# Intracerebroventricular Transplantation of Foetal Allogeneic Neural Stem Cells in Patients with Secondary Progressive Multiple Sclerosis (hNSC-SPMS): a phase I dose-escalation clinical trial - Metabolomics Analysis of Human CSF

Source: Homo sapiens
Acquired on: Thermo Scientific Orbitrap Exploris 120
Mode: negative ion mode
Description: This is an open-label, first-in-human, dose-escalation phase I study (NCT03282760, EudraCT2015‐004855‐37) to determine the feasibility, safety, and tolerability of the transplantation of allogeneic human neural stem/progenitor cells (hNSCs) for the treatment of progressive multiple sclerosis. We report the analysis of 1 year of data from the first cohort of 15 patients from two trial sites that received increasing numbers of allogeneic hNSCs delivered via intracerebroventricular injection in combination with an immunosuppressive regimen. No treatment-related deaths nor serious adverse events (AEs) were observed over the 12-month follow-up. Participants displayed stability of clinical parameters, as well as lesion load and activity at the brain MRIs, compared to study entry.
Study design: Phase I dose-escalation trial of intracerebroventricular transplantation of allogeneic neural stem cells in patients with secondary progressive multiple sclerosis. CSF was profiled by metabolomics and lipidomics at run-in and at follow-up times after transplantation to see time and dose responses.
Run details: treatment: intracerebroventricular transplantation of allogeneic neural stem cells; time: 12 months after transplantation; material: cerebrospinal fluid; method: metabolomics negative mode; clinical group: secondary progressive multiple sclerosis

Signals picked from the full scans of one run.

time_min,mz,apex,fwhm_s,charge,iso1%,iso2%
0.58,178.9508,9.4e4,2,-,-,-
0.58,496.8816,9.4e4,2,-,-,-
0.58,312.9535,8.6e4,2,-,-,-
0.58,242.8913,8.1e4,1,-,-,-
0.58,630.9936,7.6e4,2,-,-,-
0.58,118.9447,7.6e4,2,-,-,-
0.58,495.8839,7.2e4,2,-,-,-
0.59,310.9691,5.0e5,3,-,-,-
0.59,328.9426,2.9e5,2,1,13,-
0.59,247.4381,1.7e5,2,-,-,-
0.59,254.9492,1.5e5,3,-,-,-
0.59,443.8720,1.5e5,2,-,-,-
0.59,250.9324,1.2e5,2,-,-,-
0.59,158.9598,1.0e5,3,-,-,-
0.59,376.0896,1.0e5,1,-,-,-
0.59,178.9632,7.9e4,2,-,-,-
0.59,206.9427,7.8e4,2,-,-,-
0.59,558.9156,7.4e4,2,-,-,-
0.59,406.9923,3.0e5,3,1,22,-
0.59,442.8743,2.9e5,2,-,-,-
0.59,420.9937,1.8e5,4,-,-,-
0.59,444.8698,1.3e5,2,-,-,-
0.59,424.9017,1.1e5,3,-,-,-
0.59,538.9290,1.1e5,2,-,-,-
0.59,476.9133,7.2e4,2,-,-,-
0.60,174.0124,3.8e5,3,-,-,-
0.60,248.9784,3.2e5,1,1,11,-
0.60,304.8980,1.5e5,1,-,-,-
0.60,299.0934,1.5e5,4,-,-,-
0.60,350.8101,8.1e4,1,-,-,-
0.60,136.8917,1.4e6,3,-,-,-
0.60,154.9187,4.0e5,1,-,-,-
0.60,254.9816,4.0e5,5,-,-,-
0.60,196.9231,2.0e5,3,-,-,-
0.60,132.9002,1.9e5,3,-,-,-
0.60,425.0031,1.5e5,3,-,-,-
0.60,348.8145,1.1e5,2,-,-,-
0.60,207.0145,8.3e4,2,-,-,-
0.60,303.0834,1.2e6,6,1,15,-
0.60,98.9559,7.7e5,4,-,-,-
0.60,260.0776,5.4e5,5,-,-,-
0.60,264.9433,4.7e5,3,-,-,-
0.60,145.0143,2.3e5,3,-,-,-
0.60,189.8542,1.6e5,2,-,-,-
0.60,98.9644,1.6e5,4,-,-,-
0.60,261.0728,1.3e5,2,-,-,-
0.60,97.9595,1.2e5,5,-,-,-
0.61,92.9280,8.6e5,1,-,-,-
0.61,188.8564,4.9e5,2,-,-,-
0.61,179.9030,3.3e5,4,-,-,-
0.61,264.9055,3.3e5,2,-,-,-
0.61,242.0669,1.8e5,6,-,-,-
0.61,182.8976,1.3e5,3,-,-,-
0.61,330.8419,1.3e5,3,-,-,-
0.61,335.0429,1.1e5,2,-,-,-
0.61,121.0295,9.3e4,13,-,-,-
0.61,237.0074,1.2e6,5,-,-,-
0.61,205.0353,7.1e5,3,-,-,-
0.61,161.0456,6.5e5,5,-,-,-
0.61,154.9188,5.3e5,2,-,-,-
0.61,285.0728,5.2e5,6,-,-,-
0.61,286.9087,4.7e5,4,-,-,-
0.61,216.9094,4.5e5,4,-,-,-
0.61,206.8605,4.3e5,3,-,-,-
0.61,285.9110,3.9e5,4,-,-,-
0.61,174.0409,3.5e5,3,-,-,-
0.61,189.0041,3.5e5,3,-,-,-
0.61,154.9987,3.1e5,3,-,-,-
0.61,289.0678,3.0e5,5,-,-,-
0.61,208.8574,2.9e5,3,-,-,-
0.61,209.0303,2.9e5,3,-,-,-
0.61,180.9024,2.4e5,2,-,-,-
0.61,259.0225,2.0e5,3,-,-,-
0.61,199.8050,1.9e5,2,-,-,-
0.61,188.0565,1.8e5,3,-,-,-
0.61,137.8918,1.7e5,3,-,-,-
0.61,181.9002,1.6e5,3,-,-,-
0.61,156.9158,1.5e5,3,-,-,-
0.61,294.9933,1.2e5,5,-,-,-
0.61,288.7783,1.1e5,4,-,-,-
0.61,72.9931,1.1e5,3,-,-,-
0.61,247.0572,9.4e4,2,-,-,-
0.61,236.0235,9.3e4,1,-,-,-
0.61,103.0037,9.1e4,5,-,-,-
0.61,304.9409,8.0e4,4,-,-,-
0.61,228.8424,7.3e4,2,-,-,-
0.62,85.0294,1.2e6,2,-,-,-
0.62,283.9140,9.8e5,4,-,-,-
0.62,135.8948,5.6e5,2,-,-,-
0.62,142.9729,4.3e5,3,-,-,-
0.62,132.9368,4.3e5,2,-,-,-
0.62,558.1676,4.2e5,3,-,-,-
0.62,133.0143,3.3e5,3,-,-,-
0.62,146.0459,3.3e5,2,-,-,-
0.62,128.0354,2.4e5,1,-,-,-
0.62,293.0450,2.3e5,5,-,-,-
0.62,599.1943,2.3e5,5,-,-,-
0.62,209.0126,2.0e5,2,-,-,-
0.62,268.8511,1.9e5,2,-,-,-
0.62,266.9404,1.8e5,2,-,-,-
0.62,543.1590,1.6e5,3,-,-,-
0.62,302.0993,1.6e5,3,-,-,-
0.62,171.0412,1.6e5,2,-,-,-
0.62,217.0162,1.5e5,3,-,-,-
0.62,220.9158,1.4e5,4,-,-,-
0.62,266.9017,1.4e5,3,-,-,-
0.62,275.1250,1.4e5,3,-,-,-
0.62,170.8837,1.2e5,3,-,-,-
0.62,187.0250,1.2e5,3,-,-,-
0.62,344.0754,1.1e5,3,-,-,-
0.62,189.4947,1.1e5,4,-,-,-
0.62,250.9758,9.7e4,4,-,-,-
0.62,261.0807,8.6e4,2,-,-,-
0.62,231.0987,2.9e5,3,-,-,-
0.62,180.9005,2.0e5,4,-,-,-
0.62,574.1088,1.5e5,4,-,-,-
0.62,98.9669,1.4e5,2,-,-,-
0.62,152.9367,1.1e5,2,-,-,-
0.62,294.7087,1.0e5,3,-,-,-
0.63,105.0193,1.0e6,2,-,-,-
0.63,333.0593,4.6e5,2,-,-,-
0.63,499.0894,4.2e5,4,1,38,-
0.63,130.9986,3.6e5,3,-,-,-
0.63,210.0286,1.4e5,4,-,-,-
0.63,646.1305,1.4e5,4,-,-,-
0.63,125.9464,1.3e5,2,-,-,-
0.63,648.1278,1.1e5,2,-,-,-
0.63,78.9591,8.6e4,3,-,-,-
0.63,292.7123,7.9e4,2,-,-,-
0.63,178.9051,5.7e5,4,-,-,-
0.63,88.9880,3.3e5,2,-,-,-
0.63,365.2463,2.7e5,4,1,26,-
0.63,230.0670,2.1e5,2,-,-,-
0.63,289.1156,1.7e5,3,-,-,-
0.63,290.0882,1.6e5,2,-,-,-
0.63,783.6713,1.4e5,1,-,-,-
0.63,784.3368,1.4e5,2,-,-,-
0.63,245.1143,1.3e5,4,-,-,-
0.63,113.0131,1.2e5,2,-,-,-
0.63,118.9987,9.7e4,2,-,-,-
0.63,285.9156,8.4e4,3,-,-,-
0.64,147.0299,1.0e6,3,-,-,-
0.64,267.0722,6.5e5,2,-,-,-
0.64,571.1116,5.3e5,4,1,46,65
0.64,96.9698,4.7e5,3,-,-,-
0.64,241.0118,4.6e5,2,-,-,-
0.64,148.8639,4.3e5,2,-,-,-
0.64,170.8332,2.0e5,3,-,-,-
0.64,204.0334,2.0e5,3,-,-,-
0.64,696.6637,1.9e5,2,-,-,-
0.64,355.0882,1.8e5,3,-,-,-
0.64,201.0708,1.7e5,2,-,-,-
0.64,99.0088,1.2e5,3,-,-,-
0.64,274.1045,1.2e6,3,1,10,-
0.64,75.0088,8.5e5,3,-,-,-
0.64,171.0065,7.5e5,3,-,-,-
0.64,149.0456,6.0e5,3,-,-,-
0.64,193.0352,5.5e5,3,-,-,-
0.64,838.0060,5.2e5,1,-,-,-
0.64,202.0722,5.1e5,3,-,-,-
0.64,197.8079,5.0e5,3,-,-,-
0.64,70.9461,3.7e5,2,-,-,-
0.64,645.1304,3.0e5,4,-,-,-
0.64,259.0130,2.8e5,3,-,-,-
0.64,248.0235,2.8e5,3,-,-,-
0.64,193.9789,2.7e5,3,-,-,-
0.64,647.1275,2.6e5,4,-,-,-
0.64,195.8109,2.6e5,3,-,-,-
0.64,307.1148,2.4e5,2,-,-,-
0.64,197.9732,1.9e5,1,-,-,-
0.64,838.6714,1.9e5,2,-,-,-
0.64,482.1612,1.5e5,5,-,-,-
0.64,396.1148,1.5e5,3,-,-,-
0.64,132.0303,1.4e5,3,-,-,-
0.64,254.0783,1.1e5,2,-,-,-
0.64,123.9493,8.7e4,1,-,-,-
0.64,781.6748,7.1e4,2,-,-,-
0.65,105.0193,1.5e6,1,-,-,-
0.65,191.0558,1.2e6,1,1,7,-
0.65,179.0561,1.0e6,3,1,8,-
0.65,170.8295,3.8e5,1,-,-,-
0.65,140.9759,3.7e5,3,-,-,-
0.65,836.0084,3.4e5,2,1,60,-
0.65,695.3327,3.3e5,1,-,-,-
0.65,195.9759,3.0e5,3,-,-,-
0.65,72.9431,2.8e5,3,-,-,-
0.65,117.0194,2.6e5,5,-,-,-
0.65,837.3411,2.6e5,1,-,-,-
0.65,785.0013,2.5e5,2,-,-,-
0.65,296.0382,2.4e5,1,-,-,-
0.65,87.9726,2.2e5,2,-,-,-
0.65,160.8421,1.8e5,4,-,-,-
0.65,500.3215,1.5e5,2,-,-,-
0.65,66.0098,1.2e5,3,-,-,-
0.65,177.0407,9.7e4,4,-,-,-
0.65,248.9658,1.4e6,1,-,-,-
0.65,497.0928,7.4e5,4,1,36,-
0.65,170.8333,4.8e5,2,-,-,-
0.65,172.8302,2.6e5,2,-,-,-
0.65,89.9697,1.7e5,3,-,-,-
